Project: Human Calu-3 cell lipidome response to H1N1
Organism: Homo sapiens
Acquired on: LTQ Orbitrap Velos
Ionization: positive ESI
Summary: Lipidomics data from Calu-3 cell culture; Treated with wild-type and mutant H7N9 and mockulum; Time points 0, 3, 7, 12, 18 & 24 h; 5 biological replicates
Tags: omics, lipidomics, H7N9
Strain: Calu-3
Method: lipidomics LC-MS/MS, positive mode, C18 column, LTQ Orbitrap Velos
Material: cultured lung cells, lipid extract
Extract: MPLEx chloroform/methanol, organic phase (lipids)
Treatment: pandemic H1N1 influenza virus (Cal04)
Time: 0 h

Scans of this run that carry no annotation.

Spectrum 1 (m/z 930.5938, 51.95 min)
103.0596 : 13
114.8646 : 5
146.0808 : 5
184.0703 : 100
185.0728 : 9
189.9458 : 5
196.8053 : 5
209.8857 : 5
246.9865 : 6
265.8640 : 6
313.7329 : 6
332.8421 : 5
390.0287 : 8
553.8022 : 5
649.2819 : 5
861.9055 : 6
923.2849 : 7

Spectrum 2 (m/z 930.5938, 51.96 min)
300.0111 : 18
301.0936 : 31
309.0814 : 19
327.9346 : 25
467.8427 : 19
607.3409 : 21
628.8234 : 38
629.7677 : 48
648.1294 : 24
670.6180 : 44
675.0643 : 24
702.5258 : 21
706.7026 : 26
762.2925 : 18
779.4647 : 18
802.6708 : 20
827.4729 : 21
828.5082 : 23
843.5699 : 30
844.6312 : 28
870.6179 : 71
871.6622 : 100
872.7164 : 42
885.7983 : 22
912.0347 : 41
912.7880 : 93
913.6624 : 48
914.7054 : 38

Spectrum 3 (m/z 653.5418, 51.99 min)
91.0531 : 61
93.0687 : 45
95.0844 : 84
97.1000 : 28
105.0685 : 54
107.0842 : 26
109.0998 : 52
111.1154 : 15
117.0684 : 27
119.0840 : 61
121.0995 : 25
123.1152 : 29
129.0683 : 13
131.0838 : 37
133.0993 : 43
135.1151 : 12
137.1306 : 13
143.0836 : 14
145.0992 : 28
147.1147 : 18
157.0990 : 12
159.1146 : 10
161.1304 : 12
171.1145 : 11
203.1764 : 28
267.2645 : 10
341.3006 : 23
653.5402 : 100

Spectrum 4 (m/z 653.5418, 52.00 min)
145.1029 : 7
157.0059 : 7
159.1338 : 6
169.1342 : 6
171.0830 : 7
183.0665 : 9
185.0606 : 6
187.1650 : 5
197.1633 : 6
199.0820 : 6
201.1357 : 7
203.1327 : 9
213.0784 : 6
215.0950 : 6
227.1222 : 5
238.9932 : 6
255.2466 : 6
267.2565 : 15
269.2068 : 5
295.2424 : 19
313.2872 : 8
341.3133 : 100
351.2968 : 5
367.3009 : 25
369.2849 : 30
597.4999 : 6
635.4830 : 7
636.5560 : 8

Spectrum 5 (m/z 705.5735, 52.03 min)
184.0704 : 100
185.0741 : 24
186.0748 : 10

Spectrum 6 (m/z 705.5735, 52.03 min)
184.0395 : 100
185.0313 : 22
186.1599 : 9
687.6520 : 16

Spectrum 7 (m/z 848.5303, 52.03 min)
120.9645 : 18
124.0353 : 6
222.0106 : 100
341.3004 : 5
627.5253 : 6
649.5076 : 17

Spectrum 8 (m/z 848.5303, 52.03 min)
221.9640 : 100
627.6021 : 15
649.5881 : 73
747.5372 : 75

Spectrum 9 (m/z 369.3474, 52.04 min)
95.0844 : 10
97.0999 : 3
109.0998 : 13
111.1154 : 4
121.0995 : 6
123.1152 : 7
133.0994 : 4
135.1149 : 18
147.1147 : 23
149.1304 : 11
161.1303 : 22
163.1459 : 5
175.1456 : 11
189.1611 : 8
201.1608 : 4
203.1763 : 7
215.1763 : 8
217.1919 : 4
219.2075 : 4
229.1917 : 5
233.2230 : 7
243.2072 : 9
247.2384 : 5
257.2230 : 6
259.2384 : 9
273.2540 : 5
287.2692 : 6
369.3464 : 100

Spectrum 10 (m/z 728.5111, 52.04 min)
95.0844 : 3
146.9798 : 100
184.0706 : 7
211.2026 : 3
441.2320 : 3
523.4647 : 44
544.4897 : 6
545.4459 : 36
669.4355 : 8

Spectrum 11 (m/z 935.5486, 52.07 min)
265.0045 : 5
283.0148 : 100
653.5403 : 17
675.5227 : 20

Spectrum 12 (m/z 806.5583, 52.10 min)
184.0108 : 100
270.2941 : 10
364.3432 : 5
370.3851 : 28
437.2152 : 6
520.2828 : 11
522.3838 : 6
541.2032 : 5
565.4767 : 6
588.4336 : 68
589.2364 : 5
609.5775 : 10
621.5203 : 5
623.7456 : 22
631.7671 : 26
639.7631 : 5
682.3615 : 5
705.7227 : 5
718.6860 : 7
719.5967 : 44
746.7018 : 7
747.4373 : 45
764.6533 : 14
788.5454 : 46
789.3961 : 13
791.5996 : 10
797.3099 : 4

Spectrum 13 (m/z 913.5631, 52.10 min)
184.0706 : 9
265.0043 : 3
283.0148 : 100
284.0183 : 29
285.0193 : 18
341.3004 : 3
630.5455 : 5
631.5483 : 14
653.5294 : 8

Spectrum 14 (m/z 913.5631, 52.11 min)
282.9642 : 58
284.0497 : 15
284.9584 : 7
629.5844 : 5
630.6493 : 12
631.6130 : 20
651.5504 : 21
652.5715 : 54
653.5813 : 100
670.6916 : 4
671.6843 : 6
895.6576 : 4

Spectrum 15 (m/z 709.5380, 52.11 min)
184.0706 : 100
185.0742 : 36
186.0748 : 28
187.0784 : 4

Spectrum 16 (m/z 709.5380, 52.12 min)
184.0092 : 100
185.0152 : 42
186.0140 : 35
187.0327 : 5
650.6035 : 3
691.5905 : 4
692.5328 : 3

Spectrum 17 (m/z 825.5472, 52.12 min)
95.0843 : 9
97.1000 : 4
104.1056 : 4
107.0840 : 3
109.0997 : 5
120.9644 : 71
121.0994 : 4
124.0352 : 7
124.9979 : 5
135.1148 : 4
149.1299 : 3
184.0705 : 100
195.0000 : 8
222.0103 : 40
223.0138 : 8
224.0146 : 5
305.9760 : 5
339.2843 : 40
340.2878 : 33
367.3154 : 32
368.3188 : 32
459.2407 : 4
460.2444 : 6
487.2683 : 4
488.2795 : 3
685.4131 : 4

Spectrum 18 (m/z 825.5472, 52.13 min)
184.0350 : 27
221.9874 : 24
222.9072 : 11
223.9758 : 8
301.9010 : 8
361.3293 : 7
459.2537 : 72
460.3304 : 79
487.3457 : 100
488.3427 : 43
490.1873 : 21
529.0182 : 13
597.5085 : 8
619.3105 : 13
620.4152 : 15
637.3394 : 11
657.3622 : 14
685.6578 : 25
725.6652 : 22
739.6958 : 7
741.5530 : 12
766.6421 : 22
767.6268 : 39
770.4995 : 13
783.4354 : 10
808.1923 : 18
808.8597 : 30
820.5862 : 9

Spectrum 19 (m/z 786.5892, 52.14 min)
183.9654 : 96
195.0106 : 4
474.4986 : 4
497.1143 : 8
503.3198 : 19
504.2303 : 10
505.3063 : 6
507.1032 : 6
518.5367 : 4
522.4264 : 10
531.1088 : 12
568.2909 : 4
592.6937 : 16
623.5859 : 8
633.0417 : 7
645.5762 : 100
688.7125 : 11
727.4301 : 15
728.7539 : 28
743.4773 : 90
744.4658 : 7
767.4230 : 4
768.5382 : 18

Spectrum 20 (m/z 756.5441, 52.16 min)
184.0690 : 100
573.5245 : 5
643.6284 : 4
696.5957 : 18
697.5914 : 17
737.5986 : 4

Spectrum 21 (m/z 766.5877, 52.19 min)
146.9798 : 18
184.0708 : 100
206.0160 : 4
339.2852 : 3
340.2878 : 4
561.4723 : 5
583.4604 : 20
625.5026 : 18
707.4484 : 10

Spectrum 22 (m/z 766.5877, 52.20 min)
184.0826 : 12
583.4612 : 16
623.5745 : 8
624.5590 : 11
625.5561 : 99
668.5924 : 5
681.5676 : 5
707.4753 : 100
708.6022 : 20
748.5602 : 6
749.5841 : 6

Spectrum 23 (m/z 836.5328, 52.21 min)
183.9472 : 14
207.9563 : 3
262.0729 : 3
400.1924 : 5
454.3985 : 3
552.1890 : 3
618.5584 : 6
629.6978 : 11
630.6806 : 4
649.6229 : 4
651.6286 : 100
653.6451 : 8
669.6460 : 4
722.9523 : 3
738.6240 : 16
749.3788 : 15
751.5958 : 4
776.6761 : 4
777.6351 : 34
778.3875 : 3
818.5515 : 22
819.6405 : 4
822.5854 : 3

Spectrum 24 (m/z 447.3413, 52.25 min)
141.1601 : 42
289.1279 : 100
293.2185 : 4
307.2245 : 29
309.3003 : 6
325.1666 : 3
342.9082 : 3
347.2820 : 3
388.2778 : 9
392.2104 : 4
419.4454 : 6
429.4839 : 22
431.2883 : 7
440.0425 : 3

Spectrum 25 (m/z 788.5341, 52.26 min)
184.0793 : 78
406.4479 : 4
419.2191 : 3
478.3342 : 3
503.9152 : 5
522.6487 : 7
603.5944 : 100
647.4893 : 21
690.6123 : 19
691.5060 : 3
698.9696 : 3
728.7677 : 15
729.5942 : 41
745.5316 : 25
770.6233 : 22
771.7361 : 3

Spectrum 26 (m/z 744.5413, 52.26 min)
183.9912 : 100
463.3351 : 3
621.7747 : 4
685.7900 : 23
686.5991 : 28

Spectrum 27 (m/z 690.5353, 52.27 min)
184.0211 : 100
672.8097 : 6

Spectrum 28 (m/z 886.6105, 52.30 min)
184.0707 : 12
283.0148 : 2
724.5615 : 1
886.6099 : 100

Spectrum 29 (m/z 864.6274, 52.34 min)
414.4101 : 5
502.3058 : 4
522.7773 : 5
527.1807 : 5
533.4369 : 3
540.6089 : 100
541.6812 : 4
542.6749 : 3
564.9788 : 5
578.6550 : 8
591.2976 : 4
611.4039 : 4
679.6914 : 6
702.6555 : 18
728.8097 : 8
763.6556 : 4
777.1689 : 6
779.9541 : 9
782.7219 : 8
801.4084 : 3
804.7745 : 10
805.6454 : 32
806.9154 : 10
826.6050 : 6
837.2903 : 5
845.8113 : 7
846.7365 : 24
847.5471 : 6

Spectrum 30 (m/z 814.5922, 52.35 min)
184.0096 : 16
629.5781 : 29
631.4843 : 7
716.5095 : 6
727.6652 : 4
729.6783 : 100
755.5374 : 28
796.6952 : 18
797.6753 : 3

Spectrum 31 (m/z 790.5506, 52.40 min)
184.0861 : 46
405.3024 : 4
596.2886 : 3
605.6742 : 43
610.6895 : 4
616.7994 : 3
649.8003 : 11
692.6547 : 15
703.7361 : 7
729.1321 : 3
730.3616 : 10
731.6208 : 100
747.6918 : 10
761.2081 : 7
772.4044 : 17
773.3502 : 5

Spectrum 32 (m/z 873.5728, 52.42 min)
123.8451 : 5
176.9239 : 6
184.0705 : 100
185.0738 : 10
194.8429 : 5
243.2711 : 5
283.0158 : 18
284.0231 : 6
287.2321 : 6
572.2131 : 7
575.7344 : 6
648.8293 : 6
707.8331 : 5

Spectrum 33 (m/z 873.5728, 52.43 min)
184.0919 : 4
243.0123 : 4
283.0551 : 15
284.7397 : 4
322.7402 : 4
564.5729 : 3
589.6620 : 6
591.5833 : 25
613.6899 : 100
667.2930 : 4
687.5634 : 5
688.5824 : 11
729.6213 : 5
768.8033 : 3
786.6185 : 11
787.7413 : 14
811.7841 : 3
813.6154 : 7
814.9728 : 14
829.7750 : 11
831.4852 : 5
855.1365 : 14
855.7382 : 21
873.5839 : 42

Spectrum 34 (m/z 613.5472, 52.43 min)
91.0530 : 11
93.0686 : 17
95.0844 : 18
97.1000 : 9
99.1157 : 7
105.0686 : 12
107.0843 : 10
109.1004 : 8
117.0681 : 6
119.0839 : 17
121.0997 : 16
123.0790 : 7
131.0840 : 8
133.0997 : 13
135.1147 : 8
145.0984 : 7
147.1144 : 9
171.1146 : 11
203.1760 : 16
255.2284 : 100
256.2315 : 67
269.2241 : 9
283.2592 : 76
284.2626 : 71
287.2327 : 17
500.2379 : 7
501.2369 : 18
613.5533 : 57

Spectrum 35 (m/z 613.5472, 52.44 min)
126.9797 : 10
141.1347 : 5
145.1225 : 4
147.0254 : 5
157.0824 : 10
161.0867 : 5
175.1419 : 11
185.1657 : 11
201.1593 : 14
203.2268 : 75
239.1478 : 4
253.3180 : 14
259.1054 : 4
261.0465 : 8
269.2194 : 100
271.1583 : 7
277.3342 : 4
287.3169 : 30
309.3050 : 30
325.1747 : 6
343.3068 : 17
345.3926 : 10
381.4237 : 9
449.4526 : 8
462.3287 : 5
557.2831 : 8
595.9339 : 6
596.7191 : 24

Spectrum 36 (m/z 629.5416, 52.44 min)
91.0531 : 9
93.0688 : 32
95.0844 : 60
97.1000 : 23
105.0685 : 9
107.0842 : 25
109.0998 : 43
111.1153 : 11
119.0839 : 10
121.0996 : 36
123.1152 : 19
131.0840 : 8
133.0995 : 9
135.1150 : 19
137.1305 : 8
145.0994 : 7
147.1144 : 7
149.1302 : 11
159.1149 : 6
161.1302 : 7
163.1458 : 12
267.2653 : 8
271.2387 : 8
289.2482 : 7
339.2852 : 7
341.3005 : 57
395.3103 : 7
629.5414 : 100

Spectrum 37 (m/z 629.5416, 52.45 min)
155.1271 : 3
159.1047 : 4
163.1818 : 3
177.1243 : 4
189.2436 : 5
209.1764 : 3
247.2709 : 4
271.2765 : 13
291.2861 : 3
339.2971 : 26
341.3535 : 100
342.3818 : 19
343.4181 : 16
345.3723 : 19
377.3767 : 3
611.5977 : 6
629.5435 : 30

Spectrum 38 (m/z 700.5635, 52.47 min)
184.0709 : 18
252.2649 : 10
264.2649 : 100
282.2759 : 14

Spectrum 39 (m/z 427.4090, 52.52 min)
97.1000 : 11
101.0584 : 41
111.0426 : 100
111.1145 : 7
129.0528 : 50
139.1107 : 5
147.0633 : 5
160.2056 : 4
185.1136 : 8
203.1256 : 8
269.2048 : 7
301.9661 : 4

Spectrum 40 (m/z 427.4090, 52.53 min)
97.1007 : 8
111.1031 : 14
125.0932 : 9
129.0485 : 13
139.1020 : 4
141.1795 : 4
153.1314 : 5
181.1771 : 3
209.2371 : 3
223.2133 : 4
239.2784 : 6
251.3052 : 4
269.1718 : 100
287.2131 : 21
297.1437 : 3
315.2802 : 11
335.3999 : 20
353.3945 : 11
367.2279 : 5
391.4621 : 4
409.3924 : 16
410.3372 : 4

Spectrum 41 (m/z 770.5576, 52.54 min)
184.0049 : 100
552.3079 : 7
711.4993 : 63
752.8943 : 3

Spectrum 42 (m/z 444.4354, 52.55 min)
165.0114 : 10
213.1812 : 3
230.2011 : 3
233.0379 : 3
234.1920 : 3
257.2862 : 11
266.1479 : 11
282.2113 : 30
305.8234 : 4
307.8109 : 12
311.2827 : 13
312.2977 : 5
325.2171 : 6
333.3515 : 4
351.7758 : 4
371.2888 : 10
374.7283 : 10
385.2824 : 5
386.2054 : 4
392.3760 : 4
399.1689 : 14
408.3077 : 10
426.4278 : 50
427.3911 : 100
429.0659 : 32

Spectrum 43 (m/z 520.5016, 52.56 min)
252.2651 : 13
264.2649 : 100
282.2751 : 21
502.4912 : 4
520.5013 : 4

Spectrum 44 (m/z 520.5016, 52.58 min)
264.2443 : 95
282.2310 : 12
490.5199 : 11
502.5099 : 100
503.3487 : 11

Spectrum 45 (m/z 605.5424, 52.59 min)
93.0687 : 4
95.0844 : 45
97.1000 : 23
99.0794 : 1
107.0842 : 4
109.0998 : 36
111.1154 : 13
113.0948 : 2
121.0996 : 12
123.1153 : 19
125.1307 : 3
135.1150 : 13
137.1306 : 9
149.1303 : 8
151.1459 : 4
163.1458 : 4
165.1614 : 3
239.2337 : 6
247.2391 : 3
265.2491 : 11
267.2646 : 4
275.2698 : 3
293.2798 : 10
493.2415 : 3
549.3045 : 7
605.5431 : 100

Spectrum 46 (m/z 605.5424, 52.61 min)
135.0518 : 6
137.1219 : 12
149.1184 : 8
151.0308 : 16
153.0756 : 6
181.1406 : 6
191.1085 : 12
209.1785 : 6
239.2567 : 15
247.2810 : 6
248.1189 : 6
263.2154 : 6
265.2019 : 100
267.2712 : 35
275.2795 : 20
293.2494 : 73
294.1897 : 16
303.3750 : 5
319.3184 : 5
321.3181 : 20
349.3361 : 27
367.3579 : 7
368.2654 : 5
463.5446 : 7
531.3652 : 36
532.6971 : 6
549.5333 : 36
577.6310 : 5

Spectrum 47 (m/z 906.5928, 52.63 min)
184.0705 : 100
250.2493 : 38
251.2514 : 3
463.1981 : 4
696.4485 : 31
714.4605 : 18

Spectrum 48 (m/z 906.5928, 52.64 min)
355.2181 : 9
387.9879 : 6
429.0867 : 8
574.4094 : 6
593.6743 : 5
594.5413 : 5
649.3648 : 5
650.5750 : 6
696.7101 : 5
714.4524 : 20
725.6508 : 10
726.6782 : 22
728.3412 : 6
744.5006 : 100
745.4518 : 9
754.8595 : 6
776.7660 : 5
829.8104 : 6
845.8567 : 7
846.6233 : 9
847.7744 : 43
848.7820 : 8
861.5134 : 9
878.9949 : 8
888.1520 : 18
888.7749 : 34
889.6100 : 14
890.3707 : 5

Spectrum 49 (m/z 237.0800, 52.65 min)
116.9666 : 100
134.9769 : 11
195.0334 : 79

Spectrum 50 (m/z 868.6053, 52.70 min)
184.0230 : 41
207.9948 : 29
341.2357 : 18
448.1273 : 16
451.2178 : 18
490.5049 : 25
584.2850 : 52
608.6473 : 18
614.3007 : 25
662.3907 : 19
683.6359 : 100
685.4250 : 49
700.9231 : 16
722.4916 : 20
770.6490 : 20
781.7726 : 26
783.6941 : 21
790.8561 : 19
794.5945 : 28
807.1040 : 17
809.6442 : 30
810.8300 : 31
819.7209 : 17
824.4603 : 21
840.8658 : 20
850.5724 : 18
851.6676 : 50
860.2838 : 19

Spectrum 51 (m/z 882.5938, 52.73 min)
184.0930 : 100
255.1809 : 14
272.1485 : 13
304.3629 : 22
311.1826 : 16
328.3772 : 35
465.1152 : 16
503.3927 : 17
520.4811 : 16
569.3190 : 27
592.3702 : 22
613.3419 : 12
627.5175 : 21
646.6105 : 19
675.4335 : 40
699.6144 : 19
722.8760 : 17
752.7422 : 18
795.6169 : 48
807.4991 : 42
808.7524 : 23
821.5873 : 20
822.6708 : 56
823.9261 : 32
824.6271 : 30
846.7786 : 19
864.7694 : 37
865.5785 : 13
